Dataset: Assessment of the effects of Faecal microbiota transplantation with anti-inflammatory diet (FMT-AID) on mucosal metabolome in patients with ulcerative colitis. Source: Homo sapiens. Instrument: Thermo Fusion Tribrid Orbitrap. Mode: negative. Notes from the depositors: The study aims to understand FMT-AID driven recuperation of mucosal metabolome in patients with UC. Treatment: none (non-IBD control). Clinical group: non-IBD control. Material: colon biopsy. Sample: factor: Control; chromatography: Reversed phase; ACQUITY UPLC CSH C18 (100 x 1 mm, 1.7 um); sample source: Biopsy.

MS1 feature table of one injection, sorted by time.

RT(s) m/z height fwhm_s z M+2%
345 147.032 8.0e3 11 - -
345 226.928 7.6e3 119 - -
345 220.062 7.4e3 25 - -
345 166.943 6.7e3 18 - -
347 258.039 5.6e4 9 - -
347 322.003 4.6e4 18 - -
347 206.045 3.9e4 18 - -
347 90.994 3.7e4 16 - -
347 145.923 2.4e4 357 - -
347 326.026 2.3e4 12 - -
347 172.007 2.0e4 16 - -
347 320.009 1.4e4 9 - -
347 146.025 1.2e4 25 - -
347 237.908 8.1e3 96 - -
347 320.886 6.3e3 32 - -
347 162.020 5.9e3 11 - -
349 178.978 4.7e4 251 - -
349 434.026 2.4e4 9 - -
349 234.041 1.9e4 11 - -
349 176.035 1.4e4 43 - -
349 228.028 1.3e4 12 - -
349 267.848 6.0e3 11 - -
349 147.066 5.6e3 12 - -
351 155.035 1.2e4 353 - -
351 489.572 1.1e4 98 - -
351 188.002 9.8e3 14 - -
351 174.056 8.4e3 30 - -
351 174.020 8.4e3 20 - -
351 178.051 7.9e3 16 - -
351 201.906 6.3e3 50 - -
351 152.996 5.5e3 18 - -
353 566.052 2.9e4 188 - -
353 269.067 1.7e4 14 - -
353 125.061 1.1e4 16 - -
353 254.991 6.8e3 82 - -
353 114.056 6.2e3 18 - -
354 416.215 7.9e4 9 1 -
354 91.013 3.4e4 14 - -
354 410.157 2.9e4 7 - -
354 146.923 2.9e4 11 - -
354 169.051 1.8e4 12 - -
354 706.286 1.8e4 7 - -
354 268.869 1.1e4 251 - -
354 341.085 4.8e3 12 - -
356 199.061 9.2e3 12 - -
356 208.934 8.1e3 25 - -
356 608.080 5.5e3 27 - -
358 250.033 9.4e4 9 - -
358 90.994 4.4e4 12 - -
358 272.015 2.6e4 7 - -
358 443.124 2.4e4 18 - -
358 89.015 1.5e4 32 - -
358 93.034 9.3e3 7 - -
358 112.972 9.2e3 50 - -
358 96.949 8.3e3 28 - -
358 283.903 6.4e3 20 - -
358 131.947 4.9e3 12 - -
360 259.130 7.9e4 9 - -
360 312.004 3.4e4 7 - -
360 146.923 2.8e4 7 - -
360 127.076 2.7e4 9 - -
360 175.098 2.4e4 14 - -
360 189.077 2.4e4 16 - -
360 402.179 1.5e4 7 - -
360 123.032 1.3e4 7 - -
360 222.950 9.8e3 46 - -
360 265.851 8.8e3 183 - -
360 139.076 7.8e3 7 - -
360 342.060 7.0e3 64 - -
361 183.066 3.2e4 11 - -
361 89.025 2.2e4 30 - -
361 153.056 8.5e3 11 - -
361 423.002 7.8e3 21 - -
361 403.879 7.0e3 23 - -
361 238.892 6.7e3 14 - -
361 159.979 6.1e3 16 - -
361 394.125 5.8e3 28 - -
363 252.904 8.6e3 226 - -
365 91.005 5.5e4 27 - -
365 495.119 3.0e4 9 - -
365 91.001 2.8e4 11 - -
365 587.030 1.6e4 190 - -
365 316.532 1.6e4 169 - -
365 458.078 8.6e3 27 - -
365 143.935 7.5e3 55 - -
365 196.062 6.3e3 14 - -
367 139.040 2.2e4 30 - -
367 277.877 7.8e3 48 - -
367 535.038 7.4e3 62 - -
367 327.921 6.2e3 25 - -
367 286.908 6.0e3 14 - -
369 220.065 3.7e4 7 - -
369 295.140 3.7e4 7 - -
369 246.081 1.3e4 9 - -
369 384.875 1.2e4 140 - -
369 137.036 7.7e3 121 - -
369 154.996 7.5e3 32 - -
369 187.061 5.8e3 16 - -
369 147.066 5.4e3 12 - -
370 375.878 1.6e4 203 - -
370 336.856 5.9e3 36 - -
372 134.865 1.1e4 114 - -
372 116.931 9.9e3 18 - -
372 221.082 8.4e3 174 - -
372 452.862 7.9e3 115 - -
372 102.949 6.8e3 16 - -
372 146.025 6.6e3 16 - -
372 152.996 6.3e3 18 - -
372 427.859 5.9e3 18 - -
374 91.013 3.7e4 27 - -
374 146.923 3.5e4 12 - -
374 193.952 1.3e4 192 - -
374 411.128 1.1e4 9 - -
374 662.158 1.0e4 110 - -
374 174.960 7.7e3 9 - -
374 222.985 6.9e3 32 - -
374 391.900 6.3e3 11 - -
376 201.077 3.1e4 18 - -
376 90.993 3.1e4 11 - -
376 211.061 9.3e3 210 - -
376 187.942 7.2e3 69 - -
376 433.872 6.9e3 12 - -
376 279.857 6.8e3 39 - -
376 170.833 6.1e3 53 - -
376 267.073 5.8e3 14 - -
376 225.113 5.4e3 9 - -
377 237.979 3.6e4 12 - -
377 293.115 2.4e4 7 - -
377 316.888 2.2e4 192 - -
377 233.103 1.1e4 16 - -
377 304.104 6.9e3 25 - -
377 240.903 6.5e3 34 - -
377 139.015 6.4e3 37 - -
377 236.878 5.7e3 20 - -
379 126.002 9.0e4 12 - -
379 172.098 3.8e4 11 - -
379 256.955 3.1e4 247 - -
379 126.031 2.3e4 492 - -
379 252.088 1.7e4 9 - -
379 154.975 1.3e4 64 - -
379 220.062 6.7e3 12 - -
381 203.093 6.1e4 12 - -
381 378.858 6.3e3 21 - -
381 109.029 5.6e3 14 - -
381 232.932 5.5e3 14 - -
383 91.013 5.0e4 12 - -
383 112.999 2.6e4 43 - -
383 89.034 1.6e4 50 - -
383 414.214 1.5e4 7 - -
383 116.943 8.9e3 73 - -
383 174.982 6.9e3 39 - -
383 173.995 6.7e3 16 - -
383 96.971 6.7e3 48 - -
385 132.868 1.7e4 94 - -
385 138.980 1.3e4 215 - -
385 322.905 1.1e4 154 - -
385 121.944 1.1e4 210 - -
385 230.103 9.6e3 25 - -
385 172.958 9.3e3 218 - -
385 287.107 8.9e3 7 - -
385 202.961 5.8e3 23 - -
386 325.537 2.4e4 108 - -
386 435.134 2.2e4 57 - -
386 315.834 8.3e3 62 - -
386 283.903 6.7e3 21 - -
388 152.978 3.8e4 288 - -
388 189.113 2.3e4 9 - -
388 318.146 9.0e3 7 - -
388 458.078 8.3e3 43 - -
388 85.029 7.4e3 128 - -
388 208.935 7.4e3 53 - -
388 162.934 6.0e3 16 - -
388 204.967 5.9e3 16 - -
388 103.920 5.4e3 16 - -
388 134.866 5.4e3 20 - -
390 91.013 4.3e4 14 - -
390 588.243 1.8e4 7 - -
390 174.960 8.4e3 16 - -
390 139.004 8.1e3 67 - -
390 299.924 7.6e3 12 - -
390 167.071 7.2e3 23 - -
390 197.082 6.3e3 23 - -
392 161.082 3.2e4 11 - -
392 254.917 3.0e4 222 - -
392 218.982 2.3e4 263 - -
392 89.015 1.2e4 51 - -
392 259.934 1.2e4 270 - -
392 567.053 8.7e3 181 - -
392 150.983 8.1e3 121 - -
392 246.937 8.0e3 119 - -
392 205.087 5.6e3 14 - -
392 190.888 5.2e3 14 - -
393 606.075 9.6e4 197 - -
393 91.005 7.1e4 43 - -
393 304.914 5.5e4 307 - -
393 175.959 4.0e4 313 - -
393 227.013 2.4e4 11 - -
393 243.172 7.6e3 7 - -
393 203.087 6.8e3 14 - -
393 167.035 6.6e3 39 - -
393 238.892 6.3e3 25 - -
393 174.931 4.9e3 12 - -
395 421.013 8.9e4 7 - -
395 438.003 6.2e4 7 - -
395 164.927 4.9e4 299 - -
395 410.984 3.0e4 7 - -
395 506.959 2.8e4 7 - -
395 114.990 1.3e4 318 - -
395 286.970 1.2e4 290 - -
395 652.082 1.2e4 103 - -
395 336.891 9.8e3 60 - -
395 421.884 9.3e3 172 - -
395 166.943 7.3e3 21 - -
395 310.871 6.3e3 28 - -
395 520.910 6.2e3 12 - -
397 146.923 3.5e4 25 - -
397 178.051 2.8e4 11 - -
397 375.130 1.6e4 18 - -
397 324.529 1.1e4 215 - -
397 376.086 1.1e4 327 - -
397 242.176 1.0e4 394 - -
397 173.118 8.2e3 211 - -
397 199.001 7.9e3 25 - -
397 582.881 7.2e3 39 - -
397 135.902 6.8e3 21 - -
397 179.071 6.7e3 30 - -
397 100.935 6.2e3 16 - -
399 607.078 1.9e4 188 - -
399 339.166 1.7e4 7 - -
399 327.072 1.7e4 21 - -
399 163.897 8.9e3 153 - -
399 162.049 7.3e3 21 - -
399 117.925 5.7e3 34 - -
401 402.134 3.6e4 9 - -
401 650.792 3.1e4 9 2 -
401 199.059 2.7e4 7 - -
401 141.056 1.5e4 163 - -
401 389.041 1.3e4 9 - -
401 502.118 9.2e3 50 - -
401 246.968 7.1e3 12 - -
401 283.913 5.5e3 41 - -
402 119.947 3.2e4 217 - -
402 90.994 3.1e4 9 - -
402 174.960 8.3e3 16 - -
402 231.871 7.8e3 60 - -
402 172.061 6.6e3 32 - -
404 188.093 5.1e4 9 - -
404 243.019 3.9e4 9 - -
404 249.036 3.6e4 9 - -
404 97.066 2.7e4 9 - -
404 227.054 1.5e4 7 - -
404 385.874 1.3e4 147 - -
404 394.892 6.7e3 25 - -
404 219.845 6.5e3 27 - -
404 88.988 6.2e3 14 - -
406 233.103 2.5e4 16 - -
406 311.006 1.9e4 7 - -
406 456.247 1.8e4 9 - -
406 154.919 7.5e3 21 - -
406 156.895 6.1e3 14 - -
406 132.948 4.8e3 16 - -
408 628.057 9.9e3 170 - -
408 288.937 7.7e3 67 - -
409 129.976 9.7e4 240 - -
409 209.085 4.6e4 11 - -
409 178.949 3.0e4 311 - -
409 197.963 8.0e3 94 - -
411 185.082 5.8e4 11 - -
411 743.406 2.4e4 9 - -
411 104.954 2.3e4 281 - -
411 327.118 2.2e4 7 - -
411 229.108 1.8e4 20 - -
411 438.567 1.4e4 87 - -
411 326.209 1.1e4 9 - -
411 229.119 7.2e3 7 - -
411 292.987 6.8e3 21 - -
411 96.949 6.0e3 12 - -
411 127.004 5.7e3 57 - -
411 277.877 5.7e3 34 - -
413 215.093 3.1e4 30 - -
413 385.246 2.4e4 9 - -
413 219.952 1.5e4 210 - -
413 105.019 8.0e3 27 - -
413 162.049 7.7e3 64 - -
413 237.979 7.4e3 9 - -
413 150.056 5.8e3 12 - -
415 232.915 1.8e4 275 - -
415 96.961 1.3e4 39 - -
415 243.172 1.0e4 7 - -
415 200.056 6.4e3 16 - -
415 324.058 6.1e3 12 - -
416 330.921 8.6e3 28 - -
416 139.040 8.4e3 41 - -
416 246.968 6.2e3 11 - -
416 344.183 6.2e3 9 - -
418 174.960 8.1e3 21 - -
420 154.014 2.4e4 14 - -
420 652.295 2.0e4 11 - -
420 213.077 1.6e4 25 - -
420 227.054 9.8e3 12 - -
420 314.024 9.1e3 39 - -
420 153.056 8.5e3 64 - -
420 90.908 7.2e3 48 - -
420 197.902 7.2e3 21 - -
420 403.879 6.7e3 7 - -
420 147.066 6.0e3 18 - -
420 258.960 5.3e3 11 - -
422 394.162 5.3e4 11 - -
422 325.862 2.1e4 208 - -
422 397.087 1.3e4 9 - -
422 221.010 8.7e3 76 - -
422 257.007 6.7e3 75 - -
422 324.882 5.5e3 9 - -
424 177.957 1.9e4 206 - -
424 385.102 1.6e4 7 - -
424 383.192 1.4e4 9 - -
424 145.942 7.5e3 9 - -
424 241.065 6.4e3 11 - -
424 279.857 6.4e3 18 - -
424 297.244 6.0e3 18 - -
424 437.849 5.9e3 16 - -
424 336.891 5.4e3 18 - -
425 203.093 3.1e4 21 - -
425 151.053 1.4e4 62 - -
425 478.183 1.0e4 7 - -
425 305.018 9.6e3 149 - -
425 159.979 8.0e3 87 - -
425 202.961 7.4e3 62 - -
425 88.012 7.3e3 68 - -
425 524.940 6.2e3 14 - -
427 146.961 4.5e4 313 - -
427 615.348 3.5e4 7 - -
427 233.007 2.7e4 14 - -
427 440.889 2.4e4 217 - -
427 241.119 1.9e4 11 - -
427 544.278 9.3e3 7 - -
427 289.934 8.0e3 142 - -
427 111.045 7.2e3 83 - -
427 390.892 6.5e3 9 - -
429 443.866 8.6e3 137 - -
429 167.071 7.0e3 28 - -
429 394.891 6.5e3 21 - -
431 102.957 5.8e4 299 - -
431 406.136 1.4e4 151 - -
431 245.151 1.0e4 12 - -
431 219.124 9.6e3 7 - -
431 232.932 6.3e3 14 - -
431 484.049 6.0e3 23 - -
431 207.968 5.0e3 9 - -
432 199.059 8.1e4 11 - -
432 285.171 2.0e4 9 - -
432 161.082 1.8e4 11 - -
432 257.103 1.2e4 14 - -
432 271.929 9.3e3 169 - -
434 216.049 4.1e4 11 - -
434 260.096 2.4e4 7 - -
434 243.135 1.4e4 16 - -
434 193.014 1.3e4 55 - -
434 109.029 5.5e3 14 - -
436 495.210 8.1e4 11 1 -
436 293.114 2.5e4 9 - -
436 228.960 1.5e4 211 - -
436 576.864 1.1e4 146 - -
436 299.114 1.0e4 9 - -
436 68.996 8.5e3 20 - -
436 169.014 6.8e3 21 - -
438 90.994 4.4e4 43 - -
438 460.242 3.5e4 9 - -
438 174.002 3.2e4 140 - -
438 191.946 3.0e4 300 - -
438 176.960 1.7e4 316 - -
438 371.099 1.0e4 18 - -
438 617.960 1.0e4 188 - -
438 784.150 8.7e3 117 - -
438 130.983 6.7e3 53 - -
438 244.948 6.3e3 23 - -
438 234.912 6.0e3 27 - -
438 102.938 6.0e3 9 - -
438 342.060 5.2e3 14 - -
438 177.019 5.2e3 18 - -
440 746.338 2.0e4 11 - -
440 89.015 1.3e4 21 - -
440 167.035 1.2e4 108 - -
440 377.136 1.1e4 14 - -
440 189.113 1.1e4 27 - -
440 427.219 9.2e3 9 - -
440 448.146 9.2e3 44 - -
440 582.881 8.1e3 82 - -
440 100.935 7.0e3 18 - -
440 174.930 6.5e3 14 - -
440 242.976 6.4e3 12 - -
440 231.871 6.4e3 20 - -
440 163.897 5.5e3 20 - -
441 744.391 3.1e4 11 1 -
441 247.119 2.0e4 7 - -
441 215.922 1.9e4 131 - -
441 89.026 1.5e4 32 - -
441 116.931 1.2e4 50 - -
441 182.082 1.1e4 12 - -
441 174.960 9.4e3 11 - -
